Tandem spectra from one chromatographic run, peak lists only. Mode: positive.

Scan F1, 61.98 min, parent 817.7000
(184.1485,1000)
(185.1489,118)
(631.8003,26)
(632.7854,374)
(654.8470,21)
(655.8691,161)
(799.9744,141)

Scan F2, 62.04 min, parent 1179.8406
(311.2723,341)
(540.5994,236)
(543.5767,313)
(562.4525,229)
(577.6517,219)
(578.8944,373)
(582.6774,409)
(594.6567,308)
(697.8813,222)
(707.9580,426)
(744.7338,442)
(805.7880,215)
(806.6467,370)
(865.0557,388)
(879.8719,490)
(899.0712,524)
(951.0520,230)
(978.9979,310)
(1017.8894,273)
(1021.4430,208)
(1039.8805,249)
(1105.0811,263)
(1118.1630,236)
(1135.5782,332)
(1154.2308,405)
(1163.2281,567)
(1165.9504,208)
(1175.4185,1000)

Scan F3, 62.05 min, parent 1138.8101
(265.2459,96)
(454.5013,198)
(525.5715,163)
(528.7985,241)
(533.5438,104)
(556.4924,277)
(633.0759,119)
(650.9584,87)
(651.8287,215)
(652.8099,88)
(827.2107,232)
(852.1018,119)
(873.9994,240)
(897.5118,206)
(913.1584,144)
(938.1798,112)
(947.8015,267)
(956.1407,162)
(976.8580,113)
(997.9945,130)
(1027.1852,237)
(1079.2301,90)
(1096.2711,254)
(1103.2836,151)
(1104.1533,173)
(1120.1779,210)
(1121.2462,1000)
(1122.4471,133)

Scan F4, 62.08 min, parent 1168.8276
(339.4107,86)
(507.5403,82)
(513.4208,45)
(546.5126,48)
(581.3526,87)
(582.6107,72)
(592.0185,103)
(622.5582,49)
(657.6345,97)
(658.9410,94)
(682.8163,473)
(705.7527,73)
(733.8541,97)
(833.1276,54)
(845.1777,164)
(897.5894,125)
(929.1146,59)
(955.1962,48)
(985.3167,44)
(991.0100,119)
(1007.0386,1000)
(1057.1423,115)
(1088.3486,430)
(1109.4030,202)
(1137.0045,60)
(1141.2729,62)
(1150.4833,83)
(1151.2533,392)

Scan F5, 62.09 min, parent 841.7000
(184.1877,1000)
(185.1734,202)
(186.2045,77)
(340.3938,38)
(656.7910,238)
(729.9113,31)
(782.1809,21)
(783.0183,64)
(784.0085,64)
(785.8868,30)
(790.7446,37)
(806.1663,22)
(823.8821,382)
(824.8246,31)
(832.6213,20)

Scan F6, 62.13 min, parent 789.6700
(184.1429,1000)
(185.1524,117)
(604.7466,103)
(770.8790,42)
(771.9163,104)

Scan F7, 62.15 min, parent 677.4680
(565.5550,116)
(621.6307,1000)
(622.7841,27)
(658.8900,27)
(659.8893,22)

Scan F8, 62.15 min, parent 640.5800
(123.1164,27)
(228.2321,55)
(242.2477,80)
(256.2638,37)
(264.2686,1000)
(266.2851,32)
(283.2639,30)
(284.2953,52)
(292.3000,492)
(296.3312,317)
(299.3182,70)
(312.3246,29)
(352.3938,25)
(412.4136,34)
(425.4172,31)
(450.5042,66)
(464.5187,96)
(468.4767,57)
(478.5375,30)
(482.4932,82)
(496.5087,308)
(510.5246,376)
(524.5402,254)
(538.5561,65)
(584.4337,33)
(606.6541,27)
(622.5964,119)
(622.6654,165)

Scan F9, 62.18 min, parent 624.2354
(149.0448,509)
(167.0554,206)
(207.0314,22)
(209.0113,42)
(221.0843,1000)
(225.0428,905)
(227.0221,58)
(239.0947,637)
(281.0509,221)
(285.0078,26)
(295.1029,375)
(299.0615,433)
(313.1136,73)
(355.0695,87)
(359.0294,40)
(369.1218,113)
(605.6430,40)
(606.6572,22)

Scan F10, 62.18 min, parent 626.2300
(149.0447,544)
(150.0438,76)
(151.0413,100)
(167.0554,212)
(221.0841,1000)
(222.0846,274)
(223.0809,410)
(225.0427,719)
(226.0430,144)
(227.0385,281)
(239.0947,610)
(240.0955,173)
(241.0911,214)
(264.2685,68)
(281.0502,154)
(283.0479,115)
(295.1025,462)
(296.1034,191)
(297.1003,409)
(299.0611,251)
(300.0634,101)
(301.0581,154)
(313.1152,73)
(357.0670,93)
(369.1233,125)
(370.1225,80)
(371.1199,221)
(608.5901,174)

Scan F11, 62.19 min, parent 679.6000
(184.0730,40)
(415.3245,29)
(440.2084,42)
(441.2114,40)
(496.2639,25)
(510.2853,55)
(511.2896,45)
(565.3445,59)
(566.3467,447)
(567.3499,1000)
(619.6441,29)
(622.4116,122)
(623.4124,721)

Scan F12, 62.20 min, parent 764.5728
(184.1196,409)
(185.1304,106)
(186.1229,51)
(255.2607,153)
(256.3079,61)
(292.3558,149)
(467.5614,530)
(491.5039,1000)
(492.3445,44)
(493.5841,148)
(575.7456,426)
(577.8882,72)
(579.7128,194)
(603.8051,112)
(677.7062,71)
(703.8741,68)
(704.8071,55)
(705.8539,48)
(707.0602,118)
(708.0623,72)
(708.7518,85)
(718.9750,43)
(721.7330,51)
(729.0066,41)
(729.8674,118)
(745.9758,251)
(746.9446,402)
(747.8179,197)

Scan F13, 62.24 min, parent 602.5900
(252.2682,124)
(264.2683,1000)
(282.2789,185)
(584.5757,25)
(602.5813,44)

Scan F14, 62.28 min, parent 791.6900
(184.2026,1000)
(185.1516,259)
(186.0265,90)
(605.8256,91)
(606.8007,895)
(607.8999,22)
(774.0282,150)
(775.0272,44)

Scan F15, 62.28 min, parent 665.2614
(425.4810,47)
(551.6511,26)
(552.5499,99)
(553.5359,52)
(606.9235,36)
(607.8078,128)
(608.6022,831)
(609.6416,354)
(616.8171,45)
(617.8483,185)
(618.8703,63)
(628.8130,155)
(629.8234,150)
(646.8753,1000)
(647.8575,532)
(648.9420,24)

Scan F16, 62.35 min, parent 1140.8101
(459.5513,139)
(478.4958,186)
(528.4658,193)
(530.5133,253)
(556.6398,403)
(557.3005,136)
(582.5250,680)
(605.6403,137)
(630.8387,166)
(654.8367,190)
(657.7065,369)
(688.7162,139)
(708.9211,157)
(732.7352,155)
(779.6567,183)
(783.2162,138)
(835.0541,151)
(879.1510,210)
(920.2388,166)
(955.0916,164)
(966.8242,150)
(971.4020,167)
(979.0521,656)
(1067.6689,237)
(1092.1561,180)
(1123.2778,1000)
(1124.1876,375)
(1135.8373,475)

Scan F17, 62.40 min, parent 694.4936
(356.6719,87)
(539.0212,51)
(591.8397,21)
(594.7814,25)
(606.8812,20)
(633.9458,28)
(634.8492,38)
(636.9122,69)
(637.8061,57)
(638.7620,51)
(649.9236,26)
(658.0717,28)
(659.0010,30)
(659.9753,41)
(675.9666,241)
(676.9167,1000)
(677.8383,144)

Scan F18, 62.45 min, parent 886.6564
(210.2167,1000)
(246.1210,263)
(563.9426,50)
(586.6370,42)
(630.7646,48)
(631.7830,44)
(633.2338,45)
(658.8368,45)
(683.8816,44)
(687.9249,53)
(701.9166,578)
(731.9128,86)
(745.9069,330)
(747.0303,47)
(769.9235,41)
(773.9087,151)
(775.1013,97)
(781.9003,67)
(799.6735,307)
(826.9498,231)
(828.0032,97)
(829.1255,71)
(851.0555,111)
(852.0588,42)
(854.8943,73)
(868.2881,465)
(869.1213,612)
(870.0177,103)

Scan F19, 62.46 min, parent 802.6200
(184.1105,138)
(185.0540,32)
(659.8396,72)
(660.8287,132)
(661.8325,1000)
(662.6927,27)
(678.8741,22)
(784.9127,50)

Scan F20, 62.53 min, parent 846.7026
(124.9980,24)
(170.1532,25)
(184.0731,1000)
(185.0766,176)
(186.0772,95)
(224.8817,24)
(230.0522,24)
(238.0671,24)
(265.2516,25)
(320.0791,23)
(334.9152,23)
(453.2032,22)
(579.6913,23)
(661.6090,223)
(666.6214,28)
(815.0206,25)
(846.6932,22)

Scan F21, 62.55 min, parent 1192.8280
(418.7556,90)
(552.8763,109)
(582.6837,136)
(590.7130,104)
(606.4424,173)
(618.7708,91)
(632.7493,120)
(644.2055,217)
(664.9945,138)
(673.1208,114)
(725.6891,151)
(801.8666,109)
(811.9667,86)
(826.5659,117)
(829.5939,104)
(987.1289,123)
(1030.0658,395)
(1031.0168,1000)
(1047.3225,94)
(1063.0739,164)
(1065.0114,189)
(1081.3184,103)
(1130.5907,98)
(1133.4694,157)
(1152.7441,129)
(1157.4083,154)
(1174.6639,346)
(1175.3713,403)

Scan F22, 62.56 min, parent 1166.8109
(309.3850,147)
(439.5153,95)
(540.5842,259)
(556.3860,224)
(582.5941,1000)
(583.9324,98)
(680.9354,331)
(704.8621,112)
(718.1115,109)
(758.8597,180)
(790.6085,157)
(852.8909,93)
(869.0089,223)
(884.9458,113)
(904.9971,93)
(947.2172,101)
(989.3317,118)
(1037.2335,116)
(1058.1727,112)
(1075.2468,131)
(1094.3809,104)
(1105.5229,195)
(1106.1761,107)
(1107.1720,372)
(1108.7122,195)
(1132.6711,95)
(1149.1606,353)
(1149.7773,90)

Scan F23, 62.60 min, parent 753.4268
(390.4561,413)
(391.4576,243)
(392.4601,101)
(415.5084,57)
(454.5104,43)
(480.5761,46)
(552.9426,34)
(611.8209,55)
(612.8284,62)
(627.7463,35)
(628.8145,1000)
(629.8423,521)
(630.8569,53)
(636.9373,44)
(640.8660,41)
(654.9304,47)
(655.8528,52)
(693.4662,126)
(694.6147,111)
(695.7725,62)
(696.8379,452)
(697.8068,224)
(709.0543,46)
(709.7714,675)
(710.7374,377)
(734.8939,408)
(735.9412,595)
(736.9342,41)

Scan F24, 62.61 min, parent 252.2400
(113.1314,1000)
(114.1217,25)
(127.0686,43)
(138.9800,372)
(140.9091,643)
(148.0312,38)
(155.9371,98)
(167.0158,32)
(196.0868,77)

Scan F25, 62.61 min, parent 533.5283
(95.0856,681)
(97.1013,420)
(109.1013,1000)
(111.1170,346)
(113.0597,601)
(121.1011,232)
(123.0805,210)
(123.1169,910)
(125.1325,193)
(127.0754,205)
(135.1169,166)
(137.0961,291)
(137.1324,677)
(141.0909,199)
(149.1325,151)
(151.1119,230)
(151.1481,527)
(155.1066,356)
(163.1480,156)
(165.1276,158)
(165.1638,272)
(169.1222,177)
(179.1429,215)
(179.1793,184)
(197.1535,191)
(221.1899,151)
(515.5208,220)
(533.5240,917)

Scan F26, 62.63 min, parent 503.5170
(111.1231,27)
(121.1225,42)
(123.1332,81)
(132.1043,57)
(135.1783,25)
(139.1647,24)
(151.1564,51)
(153.1273,26)
(163.1836,38)
(165.1857,35)
(167.1454,173)
(191.2375,153)
(207.2366,35)
(209.2658,21)
(281.1261,29)
(293.2940,31)
(335.3860,20)
(377.4394,45)
(415.4851,31)
(419.6819,21)
(459.7057,22)
(467.6684,24)
(485.6913,1000)
(486.5507,76)

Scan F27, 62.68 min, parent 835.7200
(184.1078,320)
(185.0594,86)
(186.1136,36)
(652.8590,44)
(776.1616,51)
(776.8383,1000)
(777.7646,33)
(818.0480,69)

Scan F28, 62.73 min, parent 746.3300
(184.1974,1000)
(185.2049,31)
(364.4485,21)
(392.4138,28)
(393.4625,23)
(407.4187,23)
(604.7550,89)
(605.7601,765)
(606.6832,32)
(727.9828,155)
(728.8749,155)
(729.8420,27)

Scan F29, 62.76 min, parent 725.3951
(340.1144,453)
(350.6931,104)
(708.4081,1000)

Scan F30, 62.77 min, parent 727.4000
(237.2585,35)
(251.1096,26)
(340.1164,366)
(341.1384,97)
(342.1569,163)
(350.8431,89)
(368.6603,24)
(671.7823,45)
(707.9545,118)
(708.9900,529)
(709.6621,1000)
(710.5917,895)
(711.4420,25)

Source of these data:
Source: Homo sapiens
MS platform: LTQ Orbitrap Velos
Time: 36 h
Material: primary human airway epithelial cells
Method: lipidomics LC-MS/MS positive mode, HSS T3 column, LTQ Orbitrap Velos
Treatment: mock infection
Title: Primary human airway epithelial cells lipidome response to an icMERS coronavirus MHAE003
